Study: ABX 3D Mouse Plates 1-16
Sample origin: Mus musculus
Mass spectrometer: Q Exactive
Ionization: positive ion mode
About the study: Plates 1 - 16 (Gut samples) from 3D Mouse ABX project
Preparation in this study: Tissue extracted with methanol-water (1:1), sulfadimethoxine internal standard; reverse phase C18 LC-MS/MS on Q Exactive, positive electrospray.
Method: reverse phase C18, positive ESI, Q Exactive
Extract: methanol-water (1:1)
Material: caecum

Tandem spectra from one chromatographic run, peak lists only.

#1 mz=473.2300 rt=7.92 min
mz=75.916 | RelativeIntensity=547
mz=82.090 | RelativeIntensity=526
mz=90.977 | RelativeIntensity=685
mz=118.123 | RelativeIntensity=861
mz=154.942 | RelativeIntensity=635
mz=168.957 | RelativeIntensity=1033
mz=181.889 | RelativeIntensity=693
mz=186.968 | RelativeIntensity=9999
mz=204.979 | RelativeIntensity=2257
mz=348.675 | RelativeIntensity=687
mz=428.788 | RelativeIntensity=659
mz=459.219 | RelativeIntensity=1181
mz=466.976 | RelativeIntensity=677
mz=473.232 | RelativeIntensity=1365

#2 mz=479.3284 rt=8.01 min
mz=62.067 | RelativeIntensity=83
mz=62.982 | RelativeIntensity=605
mz=124.937 | RelativeIntensity=170
mz=152.159 | RelativeIntensity=96
mz=156.964 | RelativeIntensity=460
mz=231.752 | RelativeIntensity=91
mz=299.238 | RelativeIntensity=122
mz=305.359 | RelativeIntensity=103
mz=327.876 | RelativeIntensity=111
mz=359.876 | RelativeIntensity=118
mz=367.417 | RelativeIntensity=107
mz=447.228 | RelativeIntensity=1135
mz=461.315 | RelativeIntensity=201
mz=479.327 | RelativeIntensity=9999

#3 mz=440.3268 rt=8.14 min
mz=151.004 | RelativeIntensity=515
mz=158.034 | RelativeIntensity=1092
mz=177.183 | RelativeIntensity=516
mz=306.364 | RelativeIntensity=621
mz=440.327 | RelativeIntensity=9999

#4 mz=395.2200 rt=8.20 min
mz=116.972 | RelativeIntensity=4099
mz=116.985 | RelativeIntensity=2746
mz=145.016 | RelativeIntensity=2187
mz=158.995 | RelativeIntensity=3769
mz=173.011 | RelativeIntensity=5219
mz=174.990 | RelativeIntensity=7743
mz=177.006 | RelativeIntensity=5322
mz=185.011 | RelativeIntensity=2048
mz=187.026 | RelativeIntensity=2156
mz=189.006 | RelativeIntensity=8158
mz=203.022 | RelativeIntensity=2700
mz=313.167 | RelativeIntensity=3398
mz=331.178 | RelativeIntensity=9999
mz=349.189 | RelativeIntensity=5107

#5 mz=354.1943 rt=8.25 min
mz=116.972 | RelativeIntensity=3813
mz=116.985 | RelativeIntensity=3481
mz=131.000 | RelativeIntensity=2993
mz=143.001 | RelativeIntensity=2588
mz=145.016 | RelativeIntensity=1545
mz=158.996 | RelativeIntensity=3877
mz=173.011 | RelativeIntensity=7699
mz=174.990 | RelativeIntensity=9999
mz=177.006 | RelativeIntensity=4304
mz=185.012 | RelativeIntensity=2627
mz=189.006 | RelativeIntensity=8661
mz=199.027 | RelativeIntensity=2389
mz=203.021 | RelativeIntensity=2986
mz=331.179 | RelativeIntensity=4497

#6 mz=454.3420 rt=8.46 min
mz=172.050 | RelativeIntensity=1626
mz=174.066 | RelativeIntensity=57
mz=213.089 | RelativeIntensity=348
mz=305.281 | RelativeIntensity=1088
mz=454.343 | RelativeIntensity=9999

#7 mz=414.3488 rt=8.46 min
mz=69.070 | RelativeIntensity=460
mz=81.070 | RelativeIntensity=346
mz=83.086 | RelativeIntensity=350
mz=95.086 | RelativeIntensity=413
mz=150.068 | RelativeIntensity=1631
mz=151.076 | RelativeIntensity=9999
mz=152.081 | RelativeIntensity=714
mz=165.091 | RelativeIntensity=843
mz=175.076 | RelativeIntensity=366
mz=177.091 | RelativeIntensity=925
mz=189.091 | RelativeIntensity=495
mz=191.107 | RelativeIntensity=2854
mz=205.123 | RelativeIntensity=815
mz=414.350 | RelativeIntensity=4621

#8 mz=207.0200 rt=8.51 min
mz=113.964 | RelativeIntensity=208
mz=115.964 | RelativeIntensity=9999
mz=116.973 | RelativeIntensity=520
mz=124.088 | RelativeIntensity=220
mz=133.975 | RelativeIntensity=3896
mz=148.087 | RelativeIntensity=262
mz=156.991 | RelativeIntensity=363
mz=165.114 | RelativeIntensity=511
mz=165.992 | RelativeIntensity=639
mz=184.002 | RelativeIntensity=1279

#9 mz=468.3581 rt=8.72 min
mz=54.014 | RelativeIntensity=244
mz=59.984 | RelativeIntensity=291
mz=79.955 | RelativeIntensity=314
mz=157.810 | RelativeIntensity=338
mz=179.080 | RelativeIntensity=360
mz=184.074 | RelativeIntensity=3610
mz=186.065 | RelativeIntensity=1343
mz=305.282 | RelativeIntensity=688
mz=329.296 | RelativeIntensity=320
mz=468.358 | RelativeIntensity=9999

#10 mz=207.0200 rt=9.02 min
mz=113.964 | RelativeIntensity=282
mz=115.964 | RelativeIntensity=9999
mz=116.972 | RelativeIntensity=617
mz=124.087 | RelativeIntensity=220
mz=133.975 | RelativeIntensity=3623
mz=156.991 | RelativeIntensity=291
mz=165.114 | RelativeIntensity=468
mz=165.991 | RelativeIntensity=608
mz=166.098 | RelativeIntensity=200
mz=184.002 | RelativeIntensity=1084

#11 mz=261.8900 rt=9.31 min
mz=57.935 | RelativeIntensity=6360
mz=58.066 | RelativeIntensity=9999
mz=59.050 | RelativeIntensity=8300
mz=238.884 | RelativeIntensity=7030

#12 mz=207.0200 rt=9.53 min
mz=115.964 | RelativeIntensity=9999
mz=116.972 | RelativeIntensity=575
mz=133.975 | RelativeIntensity=3359
mz=148.087 | RelativeIntensity=316
mz=156.991 | RelativeIntensity=406
mz=165.114 | RelativeIntensity=599
mz=165.991 | RelativeIntensity=617
mz=184.002 | RelativeIntensity=1066

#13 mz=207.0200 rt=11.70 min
mz=83.060 | RelativeIntensity=219
mz=115.964 | RelativeIntensity=9999
mz=116.972 | RelativeIntensity=375
mz=124.087 | RelativeIntensity=246
mz=133.975 | RelativeIntensity=3357
mz=148.088 | RelativeIntensity=213
mz=156.991 | RelativeIntensity=224
mz=165.114 | RelativeIntensity=716
mz=165.991 | RelativeIntensity=264
mz=166.098 | RelativeIntensity=347
mz=184.002 | RelativeIntensity=1196

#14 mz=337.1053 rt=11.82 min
mz=51.941 | RelativeIntensity=624
mz=90.977 | RelativeIntensity=479
mz=204.891 | RelativeIntensity=793
mz=214.874 | RelativeIntensity=507
mz=218.869 | RelativeIntensity=3447
mz=231.087 | RelativeIntensity=587
mz=290.877 | RelativeIntensity=667
mz=303.810 | RelativeIntensity=601
mz=308.901 | RelativeIntensity=2978
mz=337.106 | RelativeIntensity=9999
